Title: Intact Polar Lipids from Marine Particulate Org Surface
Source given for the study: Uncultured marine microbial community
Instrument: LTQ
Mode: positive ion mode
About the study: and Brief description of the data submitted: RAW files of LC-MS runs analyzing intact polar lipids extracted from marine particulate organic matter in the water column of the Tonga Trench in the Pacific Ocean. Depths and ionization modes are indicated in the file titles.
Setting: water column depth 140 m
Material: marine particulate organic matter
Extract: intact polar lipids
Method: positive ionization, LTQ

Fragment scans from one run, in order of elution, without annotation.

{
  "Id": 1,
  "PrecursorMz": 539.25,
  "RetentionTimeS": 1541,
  "peak_list": [[191.0150, 13.8], [221.2659, 3.4], [239.0992, 38.5], [240.1695, 5.9], [257.2087, 40.8], [258.2827, 5.6], [264.9518, 10.2], [313.2469, 100.0], [314.2875, 18.7], [355.2902, 9.3], [521.2646, 3.7]]
}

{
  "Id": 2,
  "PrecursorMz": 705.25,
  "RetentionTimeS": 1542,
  "peak_list": [[221.0853, 14.8], [247.2387, 27.2], [264.8719, 15.0], [279.0155, 11.2], [291.1260, 100.0], [299.1918, 16.9], [309.0760, 20.3], [317.2712, 18.9], [335.1530, 50.4], [343.1779, 19.2], [379.0078, 11.7], [397.1777, 13.0], [441.1795, 11.5], [529.1568, 13.6], [573.3187, 10.7], [579.2650, 30.2], [617.2913, 30.6], [661.3826, 49.1]]
}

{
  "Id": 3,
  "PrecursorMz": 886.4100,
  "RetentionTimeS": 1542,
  "peak_list": [[293.2596, 10.4], [311.2223, 21.7], [312.2458, 4.3], [313.3134, 46.7], [314.2910, 8.1], [385.2373, 8.5], [539.2438, 100.0], [540.2444, 26.4], [541.2493, 6.4], [611.3152, 8.7], [623.4898, 9.6], [641.5021, 22.0], [642.5255, 9.1], [643.5552, 4.2], [658.1961, 3.6], [867.4694, 26.8], [868.4711, 13.6], [869.3597, 7.1]]
}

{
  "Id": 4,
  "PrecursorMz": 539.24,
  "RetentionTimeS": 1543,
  "peak_list": [[190.8935, 12.2], [209.0657, 3.5], [221.1879, 3.9], [239.1044, 58.4], [240.2510, 4.8], [257.1602, 59.9], [258.2417, 5.9], [264.9824, 14.4], [313.2666, 100.0], [314.2990, 13.3], [355.2913, 12.3], [503.1805, 4.8], [521.3158, 3.8]]
}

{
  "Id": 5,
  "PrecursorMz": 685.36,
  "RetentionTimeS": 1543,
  "peak_list": [[236.0947, 7.2], [341.0577, 36.9], [355.0383, 18.5], [428.4678, 38.1], [429.0820, 100.0], [430.0698, 12.8], [446.3194, 19.1], [447.3927, 12.0], [454.4250, 7.4], [455.2840, 18.6], [456.3125, 22.1], [473.3632, 17.2], [474.3795, 34.3], [543.3622, 13.3], [544.4579, 44.7], [545.6111, 6.8], [666.5185, 7.6], [667.4322, 9.6]]
}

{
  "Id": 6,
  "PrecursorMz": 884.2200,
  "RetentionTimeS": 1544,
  "peak_list": [[293.2948, 11.3], [311.2166, 22.4], [313.3059, 47.6], [385.3367, 10.0], [537.2385, 4.2], [539.2138, 100.0], [611.3359, 9.2], [623.4681, 9.8], [641.4505, 25.0], [849.5195, 3.1], [867.3650, 26.2]]
}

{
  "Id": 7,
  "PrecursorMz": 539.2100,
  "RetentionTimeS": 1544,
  "peak_list": [[190.8959, 15.3], [208.8838, 5.4], [221.1990, 4.1], [239.0600, 64.5], [257.1623, 62.9], [264.9802, 10.2], [313.3080, 100.0], [355.3330, 5.9], [503.4403, 4.0], [521.2453, 7.6]]
}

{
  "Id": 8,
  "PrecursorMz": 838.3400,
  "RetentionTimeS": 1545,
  "peak_list": [[313.2190, 68.4], [314.2822, 3.5], [337.2774, 8.5], [339.2797, 55.5], [357.2595, 3.6], [465.1998, 6.6], [537.2062, 4.4], [539.2111, 100.0], [540.2631, 5.5], [563.2603, 8.3], [565.2470, 38.3], [575.4335, 16.9], [576.5822, 11.9], [577.5074, 65.9], [595.5095, 16.7], [801.4099, 4.0], [803.4009, 7.7], [821.3738, 9.6]]
}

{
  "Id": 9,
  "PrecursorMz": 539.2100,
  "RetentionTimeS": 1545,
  "peak_list": [[190.8740, 10.6], [239.1727, 46.1], [257.1864, 44.0], [265.0182, 11.0], [313.2195, 100.0], [314.2761, 5.6], [355.2218, 13.9], [503.2691, 5.2]]
}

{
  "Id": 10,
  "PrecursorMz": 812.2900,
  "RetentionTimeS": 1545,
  "peak_list": [[285.2723, 4.5], [313.2198, 100.0], [331.0981, 3.5], [341.4047, 4.7], [465.2188, 9.1], [511.2807, 5.4], [539.2335, 91.7], [551.4471, 96.8], [567.3074, 3.9], [568.8165, 8.7], [777.5187, 6.3]]
}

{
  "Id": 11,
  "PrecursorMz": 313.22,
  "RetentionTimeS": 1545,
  "peak_list": [[95.0471, 41.2], [97.0306, 16.4], [99.0493, 3.7], [102.9224, 7.6], [109.0912, 35.6], [111.0790, 6.4], [123.0708, 25.2], [125.0740, 6.6], [137.0785, 13.4], [139.1432, 4.6], [151.0061, 6.1], [165.1461, 6.8], [173.0887, 4.1], [187.0820, 3.8], [201.1110, 5.4], [221.1884, 5.1], [239.1182, 22.1], [257.2177, 100.0]]
}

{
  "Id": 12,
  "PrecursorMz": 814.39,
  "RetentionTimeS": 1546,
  "peak_list": [[285.2573, 3.7], [313.2888, 100.0], [314.2691, 27.8], [331.1492, 3.7], [341.3205, 5.1], [465.2281, 8.0], [511.2867, 4.0], [539.2750, 77.0], [540.2950, 35.4], [541.2932, 6.3], [551.4810, 70.4], [552.4611, 47.5], [553.4776, 4.6], [568.9500, 10.3], [569.9073, 4.7], [777.4240, 4.5], [778.3635, 3.7]]
}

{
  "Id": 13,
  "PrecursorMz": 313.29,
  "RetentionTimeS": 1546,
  "peak_list": [[89.0409, 4.4], [94.9869, 55.8], [97.0602, 18.1], [99.0833, 4.9], [103.0501, 8.0], [109.0799, 52.8], [110.1155, 5.0], [117.1301, 3.9], [123.0921, 36.2], [125.1427, 4.2], [136.9776, 15.3], [150.9925, 7.4], [187.0695, 4.4], [221.1953, 5.8], [239.1411, 30.3], [240.1781, 5.7], [257.1645, 100.0], [258.2673, 23.4]]
}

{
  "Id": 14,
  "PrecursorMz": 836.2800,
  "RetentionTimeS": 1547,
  "peak_list": [[311.3048, 10.7], [313.2651, 81.8], [337.2803, 41.5], [339.3640, 13.0], [465.2263, 7.2], [537.2573, 11.2], [539.2656, 97.3], [563.2567, 37.4], [565.2924, 14.9], [574.8529, 5.8], [575.5611, 100.0], [593.4830, 13.1], [641.0776, 9.4], [642.2881, 7.3], [801.4862, 19.7], [817.2595, 7.4], [818.3685, 8.4], [819.3173, 8.4]]
}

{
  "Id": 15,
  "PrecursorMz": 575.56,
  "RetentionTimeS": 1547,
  "peak_list": [[161.0034, 4.0], [219.1630, 7.8], [223.0624, 3.6], [239.2445, 4.8], [243.1734, 5.1], [245.2431, 42.3], [249.2359, 3.6], [261.0465, 5.7], [263.1879, 56.5], [311.0596, 3.5], [313.2787, 100.0], [319.2611, 28.0], [321.4006, 3.3], [335.1667, 11.5], [339.3256, 11.7], [465.4099, 5.8], [483.5554, 15.0], [501.5602, 27.0]]
}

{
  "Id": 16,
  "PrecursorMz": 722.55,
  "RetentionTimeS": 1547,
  "peak_list": [[291.1742, 10.2], [335.1176, 4.6], [661.2830, 4.1], [705.2500, 100.0], [706.3021, 23.7]]
}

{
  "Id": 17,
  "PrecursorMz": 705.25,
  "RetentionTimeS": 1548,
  "peak_list": [[234.9615, 12.2], [247.2784, 20.5], [265.0121, 15.7], [289.2411, 11.9], [291.2136, 100.0], [299.2030, 15.4], [309.0814, 14.1], [317.2139, 13.7], [335.1193, 30.3], [343.1826, 14.5], [353.1491, 12.9], [378.9210, 9.1], [387.0778, 8.8], [397.1885, 10.2], [441.1736, 9.0], [579.3425, 13.9], [617.3166, 24.5], [661.2823, 26.0]]
}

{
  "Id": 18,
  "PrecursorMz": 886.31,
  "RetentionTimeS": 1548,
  "peak_list": [[293.1872, 11.8], [311.2126, 21.1], [312.2534, 5.5], [313.2704, 48.0], [314.2734, 8.6], [385.2509, 10.1], [539.2115, 100.0], [540.2264, 26.9], [541.2291, 7.8], [611.1904, 8.9], [623.4619, 8.1], [624.5109, 3.9], [641.4485, 24.6], [642.4386, 9.0], [867.4268, 28.1], [868.4840, 14.9], [869.4513, 6.0]]
}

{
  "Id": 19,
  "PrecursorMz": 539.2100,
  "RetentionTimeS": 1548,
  "peak_list": [[191.0347, 16.7], [208.9663, 4.0], [221.1587, 3.8], [239.1730, 55.9], [240.1812, 3.4], [257.1846, 59.2], [258.1814, 6.5], [264.9606, 11.7], [313.1967, 100.0], [314.2662, 18.3], [355.3229, 10.9], [503.3151, 3.4]]
}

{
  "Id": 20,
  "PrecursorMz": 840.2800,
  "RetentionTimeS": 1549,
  "peak_list": [[313.2753, 89.0], [314.2722, 13.1], [339.2694, 64.8], [340.3179, 13.8], [341.3189, 6.7], [539.2654, 100.0], [540.2474, 26.4], [541.2218, 9.6], [565.2199, 36.2], [566.2749, 11.8], [567.3607, 6.8], [577.4516, 62.3], [578.4635, 25.9], [579.5115, 11.2], [595.4738, 16.5], [596.4885, 7.9], [803.4360, 9.5], [821.2935, 13.5]]
}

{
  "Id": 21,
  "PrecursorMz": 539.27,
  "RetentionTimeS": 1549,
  "peak_list": [[190.9382, 13.1], [239.0873, 43.9], [240.1205, 6.3], [257.2826, 43.5], [258.2179, 5.6], [265.0007, 11.7], [313.2711, 100.0], [314.2392, 17.8], [355.3441, 6.8]]
}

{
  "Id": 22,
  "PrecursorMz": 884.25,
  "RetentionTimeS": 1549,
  "peak_list": [[293.1896, 11.3], [311.2390, 20.0], [313.2011, 45.8], [385.3403, 9.1], [537.2169, 6.8], [539.2305, 100.0], [611.3271, 8.8], [623.5613, 12.4], [641.4531, 27.0], [866.8558, 3.3], [867.5379, 30.2]]
}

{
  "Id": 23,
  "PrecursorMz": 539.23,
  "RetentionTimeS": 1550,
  "peak_list": [[190.9881, 14.5], [209.0043, 6.6], [221.1544, 4.4], [239.1928, 52.0], [257.2375, 59.1], [265.0345, 11.5], [313.2705, 100.0], [355.1674, 15.6], [397.1268, 4.4], [503.3340, 6.5]]
}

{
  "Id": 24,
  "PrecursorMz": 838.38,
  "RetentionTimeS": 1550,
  "peak_list": [[313.2816, 79.5], [314.2775, 7.7], [337.2677, 18.7], [339.3107, 43.6], [465.2631, 7.2], [539.2291, 100.0], [540.2141, 11.7], [563.2824, 16.6], [564.4684, 6.7], [565.2833, 29.6], [575.4540, 32.4], [576.4824, 13.8], [577.4912, 54.4], [593.4048, 7.4], [595.4586, 12.6], [801.4478, 6.3], [803.5119, 6.7], [821.4000, 6.4]]
}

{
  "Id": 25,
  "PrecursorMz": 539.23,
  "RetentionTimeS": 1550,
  "peak_list": [[190.9772, 11.1], [239.0845, 41.8], [240.1872, 3.4], [257.1615, 35.2], [258.0949, 4.1], [265.0508, 16.8], [313.1823, 100.0], [314.2520, 10.4], [355.2968, 11.3]]
}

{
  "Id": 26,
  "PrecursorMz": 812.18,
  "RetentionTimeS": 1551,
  "peak_list": [[285.2002, 3.5], [311.2515, 4.3], [313.2607, 100.0], [331.0663, 3.0], [341.4087, 4.6], [465.2686, 8.3], [511.2662, 6.7], [537.2429, 3.1], [539.2645, 97.1], [540.2915, 3.1], [549.4355, 6.1], [551.4661, 98.1], [567.2551, 4.6], [569.0046, 7.6], [777.5381, 5.5]]
}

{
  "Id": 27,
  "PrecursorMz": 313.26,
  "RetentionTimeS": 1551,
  "peak_list": [[88.9995, 4.4], [95.0077, 45.8], [97.0627, 18.9], [103.0288, 7.0], [108.9779, 37.9], [111.0159, 9.4], [123.0550, 27.1], [124.9558, 8.8], [137.1302, 17.3], [151.0894, 10.2], [163.1434, 3.8], [165.1187, 5.9], [173.1971, 3.2], [215.0475, 3.7], [219.1129, 3.6], [221.1536, 7.6], [239.1277, 29.2], [257.1416, 100.0]]
}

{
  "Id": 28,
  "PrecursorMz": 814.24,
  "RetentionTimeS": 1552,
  "peak_list": [[285.2184, 3.5], [313.2926, 100.0], [314.2674, 18.9], [331.1287, 3.4], [341.2884, 5.5], [465.2182, 7.1], [511.2402, 4.2], [539.2803, 82.5], [540.2731, 23.6], [551.4834, 77.1], [552.4361, 31.3], [569.0594, 12.1], [777.3923, 5.3], [778.4586, 3.2]]
}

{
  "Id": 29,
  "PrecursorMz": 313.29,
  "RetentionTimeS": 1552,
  "peak_list": [[94.9445, 50.5], [97.0068, 17.3], [103.0619, 7.1], [108.9397, 45.2], [111.0538, 7.8], [123.0697, 34.6], [125.0502, 9.4], [137.1415, 13.1], [145.1430, 3.6], [151.1174, 10.9], [165.1608, 6.6], [173.1903, 4.5], [187.1531, 5.4], [201.1394, 3.6], [221.2246, 6.4], [239.1953, 26.2], [257.1681, 100.0], [258.1334, 14.5]]
}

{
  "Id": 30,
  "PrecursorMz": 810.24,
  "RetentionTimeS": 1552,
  "peak_list": [[285.1820, 12.0], [311.2541, 43.7], [313.2717, 77.3], [339.3257, 10.5], [465.2624, 4.1], [511.3183, 16.9], [537.2393, 37.7], [539.2416, 100.0], [549.4830, 73.3], [565.1979, 7.4], [567.2752, 17.1], [623.4556, 8.2], [624.4873, 6.1], [775.5080, 6.7], [793.3925, 10.8]]
}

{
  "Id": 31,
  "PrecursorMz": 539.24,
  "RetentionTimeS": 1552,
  "peak_list": [[191.0114, 12.0], [239.1429, 41.8], [257.1707, 38.5], [265.0291, 11.6], [313.2735, 100.0], [355.2937, 10.2], [503.0714, 3.6], [521.2694, 5.5]]
}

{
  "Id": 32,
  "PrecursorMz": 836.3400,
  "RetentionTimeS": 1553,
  "peak_list": [[311.2087, 8.5], [313.2542, 78.3], [337.2392, 44.7], [339.3597, 12.6], [465.2867, 7.9], [537.3574, 12.4], [539.2594, 99.8], [563.2195, 37.1], [565.2968, 10.0], [573.4944, 6.5], [574.5977, 4.8], [575.4661, 100.0], [591.3821, 5.9], [593.4024, 12.7], [801.4735, 21.2], [817.2855, 8.4], [818.2473, 6.3], [819.3965, 8.8]]
}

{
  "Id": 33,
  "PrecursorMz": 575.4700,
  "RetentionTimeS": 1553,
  "peak_list": [[163.0389, 7.3], [175.1211, 7.1], [177.1371, 4.8], [189.1513, 7.5], [239.2313, 4.7], [245.2618, 27.2], [247.2337, 4.7], [263.2329, 34.3], [265.1003, 5.1], [311.1724, 7.0], [313.3499, 100.0], [318.6967, 7.3], [319.3395, 29.4], [335.2916, 11.2], [339.3863, 5.0], [483.5108, 8.9], [500.9647, 4.7], [501.5724, 35.9]]
}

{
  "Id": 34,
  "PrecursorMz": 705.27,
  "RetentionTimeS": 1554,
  "peak_list": [[235.1432, 17.0], [247.1513, 18.2], [265.0616, 26.7], [279.0766, 15.8], [289.2635, 13.0], [291.3088, 100.0], [299.2197, 16.9], [309.0459, 18.0], [317.1815, 31.0], [335.1186, 67.4], [353.0721, 17.6], [441.2786, 16.1], [485.2636, 19.2], [491.0244, 13.7], [573.3271, 17.4], [579.2306, 43.4], [617.3641, 57.0], [661.3180, 47.1]]
}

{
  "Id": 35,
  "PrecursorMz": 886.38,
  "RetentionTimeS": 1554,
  "peak_list": [[293.2439, 10.3], [311.2056, 19.9], [313.2870, 44.6], [314.2738, 8.4], [385.2827, 7.6], [539.2733, 100.0], [540.2864, 23.2], [541.2605, 5.1], [611.2647, 8.4], [623.4225, 6.8], [624.4701, 3.7], [641.4813, 24.1], [642.5059, 9.0], [643.4360, 3.2], [658.1912, 3.6], [867.4368, 28.8], [868.4585, 14.1], [869.3895, 5.5]]
}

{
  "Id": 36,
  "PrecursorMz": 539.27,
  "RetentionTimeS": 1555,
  "peak_list": [[190.9533, 16.7], [209.0673, 3.8], [239.0677, 57.7], [240.0703, 9.2], [257.1508, 53.9], [258.3262, 8.0], [264.9894, 11.8], [313.2287, 100.0], [314.2673, 13.6], [355.2167, 9.7], [503.2913, 3.4], [521.2816, 3.8]]
}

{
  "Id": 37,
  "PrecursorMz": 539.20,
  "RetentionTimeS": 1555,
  "peak_list": [[190.9034, 9.6], [221.2497, 4.4], [239.1587, 58.9], [257.2129, 62.8], [265.0512, 12.9], [313.2122, 100.0], [355.1709, 9.5], [503.2836, 4.7], [521.2993, 4.6]]
}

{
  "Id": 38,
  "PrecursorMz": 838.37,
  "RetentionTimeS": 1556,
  "peak_list": [[313.2458, 78.3], [314.2437, 10.8], [337.2931, 27.7], [338.2964, 7.4], [339.2671, 32.8], [537.2842, 6.8], [539.2305, 100.0], [540.2448, 19.9], [541.3230, 6.6], [563.2880, 22.7], [564.4161, 9.8], [565.2631, 23.1], [575.4349, 52.6], [576.4307, 21.4], [577.4745, 32.3], [593.3650, 8.7], [801.3730, 10.9], [819.3863, 8.0]]
}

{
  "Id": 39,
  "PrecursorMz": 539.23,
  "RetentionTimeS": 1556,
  "peak_list": [[190.9810, 14.1], [208.9989, 4.2], [221.0836, 3.2], [239.1107, 35.7], [240.1988, 3.6], [257.1613, 40.7], [258.3105, 4.5], [265.0610, 8.2], [313.3259, 100.0], [314.1962, 11.0], [355.2526, 9.9], [503.3291, 3.7], [521.1815, 3.9]]
}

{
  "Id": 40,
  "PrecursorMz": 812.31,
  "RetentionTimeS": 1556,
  "peak_list": [[285.2371, 5.4], [311.2388, 7.4], [313.2285, 100.0], [314.3334, 3.1], [331.2104, 3.9], [341.3389, 4.0], [465.2020, 9.2], [511.2845, 6.6], [537.2104, 4.9], [539.1997, 93.3], [540.1837, 5.6], [549.4645, 8.6], [550.6602, 7.0], [551.5037, 80.5], [567.4026, 5.3], [568.9912, 8.3], [777.5153, 6.4]]
}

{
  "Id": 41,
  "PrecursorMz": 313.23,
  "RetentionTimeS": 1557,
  "peak_list": [[95.0021, 49.5], [97.0659, 12.2], [102.8820, 9.4], [108.9743, 45.0], [111.1037, 5.6], [120.9956, 5.9], [123.0955, 33.4], [125.0712, 13.5], [137.1018, 20.3], [151.1498, 5.9], [165.0629, 5.8], [173.1981, 5.9], [178.9985, 5.8], [187.2067, 5.5], [221.2310, 9.8], [239.2439, 27.3], [257.1462, 100.0], [258.1920, 5.1]]
}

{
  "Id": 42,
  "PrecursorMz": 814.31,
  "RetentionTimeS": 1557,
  "peak_list": [[285.2663, 3.4], [313.2787, 100.0], [314.2953, 21.0], [341.3041, 4.8], [465.1967, 8.1], [511.2244, 5.1], [539.3021, 80.8], [540.2583, 25.7], [541.2757, 5.4], [551.4533, 74.2], [552.4432, 34.4], [568.8575, 13.7], [777.3738, 5.5], [778.4418, 3.5]]
}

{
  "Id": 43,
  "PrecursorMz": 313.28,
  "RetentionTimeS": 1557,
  "peak_list": [[88.9382, 6.5], [94.9559, 54.4], [97.0657, 13.0], [103.0474, 8.1], [108.9738, 57.0], [111.0758, 11.0], [117.1238, 5.2], [123.0614, 32.8], [125.0152, 6.1], [137.0848, 15.6], [139.0840, 5.4], [151.0523, 12.1], [165.1659, 9.1], [221.2343, 6.0], [239.1332, 25.7], [240.1472, 4.6], [257.1962, 100.0], [258.2034, 19.3]]
}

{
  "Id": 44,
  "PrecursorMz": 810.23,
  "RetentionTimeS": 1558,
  "peak_list": [[285.2603, 12.8], [311.3177, 44.0], [313.3046, 79.0], [339.2541, 9.6], [465.2919, 5.4], [511.2238, 16.3], [537.3046, 40.1], [539.2206, 100.0], [549.4606, 74.3], [565.1954, 11.2], [566.8317, 3.5], [567.4361, 14.5], [623.4519, 3.0], [775.3718, 8.1], [793.3834, 11.5]]
}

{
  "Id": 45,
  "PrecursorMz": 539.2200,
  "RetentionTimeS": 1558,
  "peak_list": [[190.9124, 13.5], [208.9391, 3.8], [239.1632, 40.2], [257.1359, 39.9], [264.9182, 9.0], [313.2233, 100.0], [355.3342, 14.8], [503.2772, 4.6]]
}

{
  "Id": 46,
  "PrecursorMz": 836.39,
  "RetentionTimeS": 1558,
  "peak_list": [[311.3543, 8.1], [313.2342, 80.8], [337.2818, 42.7], [339.2790, 8.1], [465.2723, 7.3], [537.2427, 10.8], [539.2444, 98.5], [563.2758, 35.6], [565.3558, 9.6], [573.4944, 12.7], [575.3788, 100.0], [591.3499, 11.8], [593.3931, 10.9], [800.4161, 6.6], [801.5304, 21.8], [817.2780, 15.3], [818.3171, 9.2], [819.3281, 8.8]]
}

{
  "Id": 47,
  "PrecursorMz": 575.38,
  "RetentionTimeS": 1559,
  "peak_list": [[161.0693, 5.5], [162.9659, 7.0], [175.1609, 5.6], [187.1865, 6.7], [219.2670, 7.8], [239.1193, 9.2], [243.2661, 9.3], [245.1880, 32.3], [261.2690, 11.2], [263.2542, 40.7], [297.2134, 6.4], [311.2075, 8.2], [313.2500, 100.0], [317.3378, 8.1], [319.3447, 29.3], [335.3201, 22.4], [483.4882, 16.4], [501.4412, 27.5]]
}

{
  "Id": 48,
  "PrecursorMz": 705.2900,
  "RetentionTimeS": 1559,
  "peak_list": [[220.9696, 6.9], [235.0239, 9.3], [247.2018, 19.2], [255.0966, 12.2], [265.1925, 16.5], [291.2371, 100.0], [299.1791, 21.5], [309.1692, 29.0], [317.2597, 18.0], [335.2317, 38.5], [343.1592, 8.5], [353.1947, 13.4], [387.2803, 9.5], [529.2045, 11.2], [573.3242, 7.9], [579.2696, 26.4], [617.2838, 23.8], [661.3731, 22.3]]
}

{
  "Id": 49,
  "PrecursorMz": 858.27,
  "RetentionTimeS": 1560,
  "peak_list": [[267.2480, 8.9], [285.1887, 22.6], [313.2979, 43.8], [333.2631, 5.4], [339.3346, 8.1], [359.2249, 11.4], [511.2776, 21.0], [539.2436, 100.0], [559.2272, 8.3], [565.2406, 12.2], [585.3248, 7.8], [597.4363, 29.2], [613.4546, 6.8], [615.4053, 81.1], [823.4261, 11.6], [839.4880, 6.4], [840.7112, 7.0], [841.4037, 77.1]]
}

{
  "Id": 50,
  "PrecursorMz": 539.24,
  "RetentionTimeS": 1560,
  "peak_list": [[190.8881, 14.2], [221.2544, 6.1], [239.1025, 54.7], [257.1349, 39.8], [265.0216, 19.1], [313.3116, 100.0], [355.3619, 13.8], [465.2319, 4.6], [503.0738, 5.5], [521.2901, 6.8]]
}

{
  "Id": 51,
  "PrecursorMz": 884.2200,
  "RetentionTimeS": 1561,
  "peak_list": [[293.1961, 12.0], [311.2261, 30.6], [313.2095, 47.6], [385.2736, 10.2], [537.2135, 15.8], [538.4243, 7.2], [539.2599, 100.0], [611.3342, 10.5], [623.5930, 12.3], [639.5285, 4.9], [641.5432, 24.9], [849.4589, 3.0], [865.3912, 5.1], [866.4711, 4.0], [867.4655, 32.0]]
}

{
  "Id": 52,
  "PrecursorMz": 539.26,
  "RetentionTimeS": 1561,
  "peak_list": [[190.9467, 17.2], [208.9526, 5.8], [221.0786, 5.5], [237.1189, 3.6], [239.1007, 66.3], [257.2213, 60.5], [264.9486, 12.2], [313.2648, 100.0], [355.2847, 12.3], [397.2731, 3.0], [503.1858, 4.3], [521.1484, 6.1]]
}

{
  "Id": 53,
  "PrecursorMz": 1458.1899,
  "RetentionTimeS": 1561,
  "peak_list": [[854.4576, 37.3], [873.6564, 26.6], [1128.7515, 43.2], [1200.7129, 28.2], [1202.7673, 30.6], [1269.4773, 24.0], [1310.5366, 27.8], [1336.8218, 27.3], [1401.9059, 27.1], [1414.4277, 57.8], [1418.0989, 24.0], [1419.0927, 24.0], [1422.6409, 27.0], [1423.4479, 44.3], [1437.6198, 29.9], [1438.5724, 87.6], [1439.7013, 100.0], [1440.8160, 97.5]]
}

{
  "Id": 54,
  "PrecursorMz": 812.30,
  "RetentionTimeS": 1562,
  "peak_list": [[285.2098, 7.7], [311.2354, 17.1], [313.2668, 93.3], [314.2861, 5.5], [339.2982, 4.9], [341.3818, 3.8], [465.2784, 8.1], [511.2424, 11.7], [537.2686, 11.2], [539.2617, 100.0], [540.2674, 10.7], [549.4662, 19.1], [550.6420, 11.2], [551.5555, 68.2], [567.3132, 9.5], [568.4834, 4.7], [777.4803, 3.6], [793.2693, 3.6]]
}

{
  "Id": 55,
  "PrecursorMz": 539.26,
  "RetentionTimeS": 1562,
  "peak_list": [[191.0084, 14.6], [219.1845, 3.8], [221.1389, 3.3], [239.0366, 42.6], [240.0914, 3.2], [257.1685, 55.4], [264.9903, 11.4], [312.3498, 4.0], [313.2618, 100.0], [314.2980, 7.9], [355.1815, 9.8], [503.2180, 3.1], [521.2458, 3.9]]
}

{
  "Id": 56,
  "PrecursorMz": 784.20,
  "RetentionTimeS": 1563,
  "peak_list": [[285.2620, 44.7], [313.2500, 61.4], [437.1664, 6.6], [511.2234, 61.8], [523.4963, 100.0], [539.2640, 39.5], [540.8454, 10.8], [749.4516, 5.9]]
}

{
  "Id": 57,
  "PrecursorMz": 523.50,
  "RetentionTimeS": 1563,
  "peak_list": [[165.1839, 7.4], [193.1214, 11.8], [211.0828, 100.0], [221.1404, 7.6], [237.2263, 3.1], [239.1440, 80.9], [267.2659, 4.3], [269.1136, 8.5], [285.2899, 10.7], [297.1586, 6.7], [504.3513, 11.5]]
}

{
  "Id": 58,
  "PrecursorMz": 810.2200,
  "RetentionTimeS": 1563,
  "peak_list": [[285.2973, 10.5], [311.2172, 42.4], [313.2230, 76.8], [339.3190, 12.6], [465.2083, 5.5], [511.1941, 20.0], [537.2366, 38.2], [539.2303, 100.0], [549.5038, 70.9], [565.2980, 9.3], [567.3287, 18.8], [775.3615, 9.3], [793.2912, 12.9]]
}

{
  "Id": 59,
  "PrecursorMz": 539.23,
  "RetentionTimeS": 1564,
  "peak_list": [[190.9880, 15.1], [208.9582, 3.6], [239.1341, 41.0], [257.2461, 42.9], [265.0623, 9.3], [313.2457, 100.0], [355.2083, 9.0], [521.3026, 4.1]]
}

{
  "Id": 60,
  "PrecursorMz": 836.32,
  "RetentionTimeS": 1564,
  "peak_list": [[313.2736, 90.4], [335.2392, 13.0], [337.2175, 37.7], [465.1674, 10.0], [539.2830, 100.0], [561.2297, 12.0], [563.2430, 36.7], [573.4211, 37.0], [574.5753, 19.3], [575.4799, 89.0], [591.3205, 36.5], [592.3832, 13.1], [593.4341, 12.3], [799.3707, 13.4], [801.5187, 21.1], [817.3347, 37.7], [818.3218, 15.2], [819.3583, 9.7]]
}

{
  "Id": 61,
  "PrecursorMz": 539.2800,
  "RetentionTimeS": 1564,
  "peak_list": [[190.9101, 10.8], [208.9091, 4.2], [239.0982, 39.9], [257.2318, 40.5], [264.9919, 13.6], [313.2966, 100.0], [314.2265, 3.9], [355.2610, 8.0], [503.2524, 4.0]]
}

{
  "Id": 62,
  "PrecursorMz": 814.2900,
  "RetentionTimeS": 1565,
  "peak_list": [[285.2158, 4.0], [313.2834, 100.0], [314.2975, 22.7], [331.1543, 3.1], [341.3387, 5.2], [465.2169, 7.9], [511.2640, 4.7], [539.2710, 80.9], [540.2940, 30.2], [541.3546, 8.9], [551.5001, 76.4], [552.4725, 31.4], [567.3474, 3.7], [568.4011, 5.0], [569.0987, 10.5], [777.3981, 6.4]]
}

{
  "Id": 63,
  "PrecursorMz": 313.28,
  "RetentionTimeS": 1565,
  "peak_list": [[89.0135, 4.0], [95.0178, 46.6], [97.0640, 13.7], [108.9636, 43.2], [111.0670, 8.5], [123.0110, 24.4], [125.0743, 6.2], [136.9944, 14.6], [138.9969, 4.5], [151.1843, 5.8], [165.0274, 3.7], [177.1443, 4.2], [201.0549, 4.4], [221.2466, 6.0], [239.1785, 21.9], [240.1907, 4.1], [257.1648, 100.0], [258.2701, 10.9]]
}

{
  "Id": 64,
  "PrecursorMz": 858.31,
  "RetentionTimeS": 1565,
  "peak_list": [[259.2101, 7.5], [267.1832, 8.8], [285.1847, 27.5], [313.2663, 46.8], [339.2803, 13.8], [359.2303, 10.3], [511.1990, 25.0], [539.2686, 100.0], [559.2518, 11.2], [565.2311, 13.9], [585.3776, 11.5], [597.4973, 40.6], [613.5214, 8.1], [615.4042, 93.9], [823.5269, 11.1], [839.4455, 8.9], [840.8922, 19.1], [841.5043, 82.8]]
}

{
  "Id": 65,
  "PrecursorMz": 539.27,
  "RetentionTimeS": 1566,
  "peak_list": [[190.9071, 14.5], [209.0411, 3.0], [239.1870, 38.1], [257.1445, 40.4], [265.0268, 10.1], [313.3039, 100.0], [355.3005, 14.0], [503.2776, 8.1], [520.9893, 4.3]]
}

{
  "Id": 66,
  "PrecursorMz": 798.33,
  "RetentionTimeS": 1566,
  "peak_list": [[285.2108, 12.4], [299.3141, 25.5], [313.2675, 41.6], [327.3275, 18.3], [451.2080, 3.8], [511.2563, 17.9], [525.2407, 41.3], [537.4514, 100.0], [539.2187, 34.5], [553.2912, 11.1], [554.8570, 8.0], [763.4047, 6.1]]
}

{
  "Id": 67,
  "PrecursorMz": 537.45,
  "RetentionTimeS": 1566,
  "peak_list": [[151.1438, 12.5], [164.9742, 19.0], [201.2024, 7.7], [211.1921, 50.5], [225.1686, 100.0], [237.2363, 74.7], [238.9929, 98.0], [253.1058, 47.4], [255.0398, 5.6], [294.9187, 34.1], [311.3635, 19.0], [353.3156, 21.0], [420.3802, 8.8], [421.2532, 5.2], [478.1476, 10.1], [509.3103, 11.5], [518.4470, 10.9], [520.4037, 85.3]]
}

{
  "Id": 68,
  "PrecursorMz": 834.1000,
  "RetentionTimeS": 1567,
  "peak_list": [[259.2074, 15.2], [261.1945, 13.2], [313.3030, 71.1], [333.2292, 9.7], [335.2946, 22.8], [539.2522, 76.1], [559.2314, 12.2], [561.3176, 32.3], [571.4419, 18.1], [573.5008, 100.0], [589.4340, 46.4], [590.6044, 28.9], [591.4463, 56.4], [781.4352, 11.7], [799.4252, 34.9], [815.3520, 67.1], [816.4822, 41.0], [817.4539, 65.9]]
}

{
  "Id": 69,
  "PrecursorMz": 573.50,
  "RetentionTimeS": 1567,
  "peak_list": [[158.9618, 5.1], [175.1018, 7.1], [187.1731, 7.8], [239.2269, 5.5], [243.2602, 22.0], [261.2522, 60.3], [263.1154, 5.7], [277.1970, 6.8], [299.2575, 12.3], [313.3492, 59.1], [315.2971, 5.0], [317.3055, 100.0], [333.1933, 12.4], [481.3411, 20.3], [498.8530, 13.5], [499.5640, 42.7], [517.4758, 38.1], [555.5271, 18.0]]
}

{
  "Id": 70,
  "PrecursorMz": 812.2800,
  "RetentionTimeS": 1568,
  "peak_list": [[285.1978, 9.0], [311.2621, 26.9], [313.2909, 89.6], [314.3256, 10.9], [339.2923, 7.2], [465.1665, 6.6], [511.2523, 12.4], [537.2335, 19.4], [538.2603, 7.5], [539.2944, 100.0], [540.3121, 17.9], [549.4797, 34.6], [550.5002, 16.9], [551.5850, 45.2], [567.4061, 13.4], [568.4753, 5.7], [775.3555, 4.8], [793.2755, 7.1]]
}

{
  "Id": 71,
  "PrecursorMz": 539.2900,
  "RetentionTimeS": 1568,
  "peak_list": [[191.0290, 13.6], [239.0752, 39.8], [240.1679, 3.5], [257.1497, 46.5], [258.1203, 3.7], [264.9801, 9.9], [313.2183, 100.0], [314.3417, 15.1], [355.2137, 7.8], [397.2839, 3.1], [521.3867, 3.0]]
}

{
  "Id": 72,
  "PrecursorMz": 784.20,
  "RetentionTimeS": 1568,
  "peak_list": [[285.3126, 42.9], [313.2357, 59.7], [331.1973, 3.6], [437.2526, 6.0], [465.3002, 3.0], [511.2502, 66.1], [523.4296, 100.0], [539.2475, 39.9], [540.8467, 10.4], [749.3975, 6.3]]
}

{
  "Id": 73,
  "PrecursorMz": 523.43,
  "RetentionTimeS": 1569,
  "peak_list": [[151.1423, 4.7], [179.1624, 5.2], [193.1919, 3.6], [204.0362, 4.6], [211.1038, 100.0], [221.1295, 11.2], [229.2401, 4.2], [239.0641, 82.2], [297.3383, 5.7], [504.2985, 8.8], [510.4010, 4.0]]
}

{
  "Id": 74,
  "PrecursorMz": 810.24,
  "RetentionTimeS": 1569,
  "peak_list": [[285.3205, 12.1], [311.2619, 44.6], [313.2285, 72.2], [339.2943, 10.2], [465.3121, 5.6], [511.2699, 18.9], [537.2193, 35.1], [539.2198, 100.0], [547.3752, 3.7], [549.4342, 66.2], [565.3354, 8.8], [567.4527, 15.9], [775.3190, 7.3], [793.3126, 9.9]]
}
